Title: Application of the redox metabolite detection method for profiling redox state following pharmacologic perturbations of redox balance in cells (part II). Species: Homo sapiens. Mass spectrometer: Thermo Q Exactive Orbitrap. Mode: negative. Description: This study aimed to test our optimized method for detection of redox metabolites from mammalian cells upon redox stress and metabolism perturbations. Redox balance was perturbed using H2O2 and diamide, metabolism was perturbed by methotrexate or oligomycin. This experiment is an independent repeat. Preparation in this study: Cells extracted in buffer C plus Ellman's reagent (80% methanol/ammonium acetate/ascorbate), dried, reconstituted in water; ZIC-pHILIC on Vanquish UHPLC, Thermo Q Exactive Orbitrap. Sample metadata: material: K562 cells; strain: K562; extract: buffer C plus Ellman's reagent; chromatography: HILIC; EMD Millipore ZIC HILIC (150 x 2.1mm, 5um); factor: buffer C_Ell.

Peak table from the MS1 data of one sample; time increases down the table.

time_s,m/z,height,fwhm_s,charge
101,513.311,1.6e5,6,-
101,644.602,1.6e5,8,-
101,645.604,1.6e5,6,-
101,266.119,1.5e5,8,-
101,363.327,1.5e5,5,-
101,419.258,1.4e5,5,-
101,349.206,1.4e5,6,-
101,305.249,1.3e5,6,-
101,434.237,1.2e5,5,-
101,390.269,1.1e5,9,-
101,268.236,1.1e5,17,-
101,253.254,1.1e5,6,-
101,646.615,1.0e5,4,-
101,686.482,1.0e5,6,-
101,461.364,1.0e5,4,-
103,329.249,1.2e5,10,-
104,806.596,7.5e5,47,-
104,790.531,6.7e5,11,-
104,716.527,5.8e5,34,1
104,327.233,5.6e5,10,1
104,699.499,5.4e5,17,-
104,299.259,5.2e5,12,-
104,309.280,5.2e5,10,-
104,738.497,5.0e5,13,-
104,297.153,4.5e5,12,-
104,91.177,4.0e5,19,-
104,645.453,3.4e5,10,-
104,509.288,3.1e5,14,-
104,297.280,3.1e5,3,-
104,311.296,3.1e5,11,-
104,321.175,2.8e5,8,-
104,88.063,2.4e5,9,-
104,343.171,2.1e5,4,-
104,295.228,1.7e5,8,-
104,362.237,1.7e5,4,-
104,672.472,1.6e5,6,-
104,323.081,1.5e5,4,-
104,295.265,1.5e5,5,-
104,303.234,1.4e5,6,-
106,379.032,8.2e5,11,-
106,297.244,7.1e5,13,1
106,276.988,7.1e5,9,-
106,761.551,5.7e5,21,-
106,293.143,5.1e5,8,-
106,277.145,4.7e5,13,-
106,220.179,4.3e5,14,-
106,322.005,3.9e5,12,-
106,305.019,3.6e5,8,-
106,616.474,3.3e5,25,-
106,297.047,3.1e5,8,-
106,369.981,2.7e5,4,-
106,485.993,2.5e5,12,-
106,257.990,2.5e5,7,-
106,285.271,2.4e5,7,-
106,422.231,2.0e5,27,-
107,522.922,2.9e5,12,-
107,382.999,1.8e5,11,-
108,91.022,9.9e5,49,-
108,180.013,9.0e5,13,-
108,224.002,8.5e5,6,-
108,271.228,7.7e5,9,1
108,239.202,7.1e5,9,-
108,408.953,5.7e5,7,-
108,290.991,4.9e5,8,-
108,269.212,4.3e5,6,-
108,293.645,4.2e5,6,2
108,259.985,3.5e5,7,-
108,265.029,3.4e5,6,-
108,138.020,3.4e5,11,-
108,235.171,3.2e5,8,-
108,600.324,2.1e5,8,-
108,105.751,2.0e5,11,-
108,524.300,1.9e5,13,-
109,275.979,8.2e5,10,-
109,289.024,2.3e5,8,-
109,599.321,2.1e5,17,-
109,244.998,6.4e4,8,-
110,213.186,9.4e5,8,-
110,291.125,7.4e5,14,-
110,583.346,5.5e5,9,-
110,743.546,5.0e5,28,-
110,291.626,4.7e5,11,-
110,481.039,3.7e5,8,-
110,462.299,3.6e5,7,-
110,464.315,3.6e5,19,-
110,762.554,3.3e5,11,-
110,585.362,3.2e5,13,-
110,597.306,3.2e5,15,-
110,251.013,3.0e5,7,-
110,306.999,2.9e5,7,-
110,322.998,2.5e5,9,-
110,395.019,2.3e5,6,-
110,335.223,2.3e5,6,-
110,243.197,2.3e5,6,-
111,393.023,8.5e5,10,-
111,225.186,6.5e5,12,-
111,435.253,4.3e5,15,-
111,522.284,4.1e5,13,-
111,292.999,2.9e5,6,-
111,457.237,2.6e5,11,-
112,478.294,6.1e5,16,-
112,343.261,5.7e5,8,-
112,185.155,5.4e5,11,-
112,458.969,5.0e5,8,-
112,233.155,4.2e5,13,-
112,292.007,3.9e5,9,-
112,354.102,3.9e5,6,-
112,410.240,2.6e5,8,-
112,251.483,2.2e5,6,-
112,297.047,1.9e5,6,-
112,571.291,1.7e5,4,-
112,698.517,1.6e5,8,-
112,250.145,1.3e5,4,-
112,334.981,1.2e5,4,-
112,324.997,1.2e5,5,-
112,365.343,1.2e5,6,-
112,672.500,1.2e5,13,-
112,331.143,1.0e5,6,-
113,367.065,3.4e5,6,-
113,365.118,2.9e5,6,-
113,332.975,2.3e5,6,-
113,610.375,7.4e4,8,-
113,568.363,7.2e4,15,-
114,436.284,8.6e5,15,1
114,258.008,7.1e5,8,-
114,639.901,4.8e5,12,-
114,272.124,2.6e5,9,-
114,273.132,2.3e5,4,-
114,236.484,2.1e5,6,-
114,604.328,2.1e5,6,-
114,332.984,1.7e5,6,-
114,437.268,1.6e5,13,-
114,269.139,1.3e5,6,-
114,321.208,1.3e5,6,-
114,282.208,1.2e5,6,-
114,540.331,1.2e5,11,-
114,235.134,9.3e4,6,-
114,494.325,8.8e4,11,-
115,480.310,7.5e5,19,1
115,515.991,9.6e4,8,-
115,503.973,9.6e4,6,-
116,409.237,7.2e5,14,-
116,349.978,7.2e5,10,-
116,87.009,5.4e5,32,-
116,778.565,4.8e5,36,-
116,452.279,4.4e5,17,1
116,107.036,4.3e5,75,-
116,356.959,3.2e5,10,-
116,87.045,2.9e5,8,-
116,542.346,2.9e5,8,-
116,483.170,2.4e5,6,-
116,744.557,2.3e5,47,-
116,528.294,1.6e5,14,-
116,363.049,1.3e5,6,-
116,617.477,1.3e5,8,-
116,570.343,1.3e5,6,-
116,465.319,1.1e5,6,-
116,315.229,1.0e5,6,-
116,698.562,9.4e4,6,-
117,479.297,2.1e5,13,-
117,281.060,1.9e5,10,-
118,165.041,9.5e5,11,-
118,192.038,8.7e5,8,-
118,355.074,8.6e5,10,1
118,354.962,8.0e5,8,-
118,192.063,4.9e5,8,-
118,320.102,4.4e5,11,-
118,757.100,4.4e5,8,-
118,795.563,3.3e5,34,-
118,239.140,3.3e5,11,-
118,168.116,2.8e5,6,-
118,329.234,2.8e5,6,-
118,700.533,2.0e5,8,-
118,407.222,1.9e5,11,-
118,337.239,1.6e5,12,-
118,264.160,1.5e5,8,-
120,417.075,1.0e6,11,1
120,474.134,6.5e4,11,-
121,229.959,8.6e5,10,-
121,689.177,7.9e5,6,1
121,396.088,6.3e5,10,1
121,74.005,5.5e5,8,-
121,83.274,5.4e5,8,-
121,230.997,4.4e5,7,-
121,118.005,3.1e5,26,-
121,369.313,2.8e5,12,-
121,544.180,2.2e5,7,-
121,221.082,2.1e5,7,-
122,389.028,1.0e5,11,-
122,431.069,7.3e4,8,-
123,333.594,5.4e5,11,-
123,243.992,3.6e5,5,-
123,333.059,2.9e5,8,-
123,102.056,2.6e5,15,-
123,332.931,2.2e5,8,-
123,333.131,2.0e5,6,-
123,312.172,1.8e5,6,-
123,401.266,1.5e5,14,-
123,333.256,1.2e5,8,-
123,675.385,1.2e5,6,-
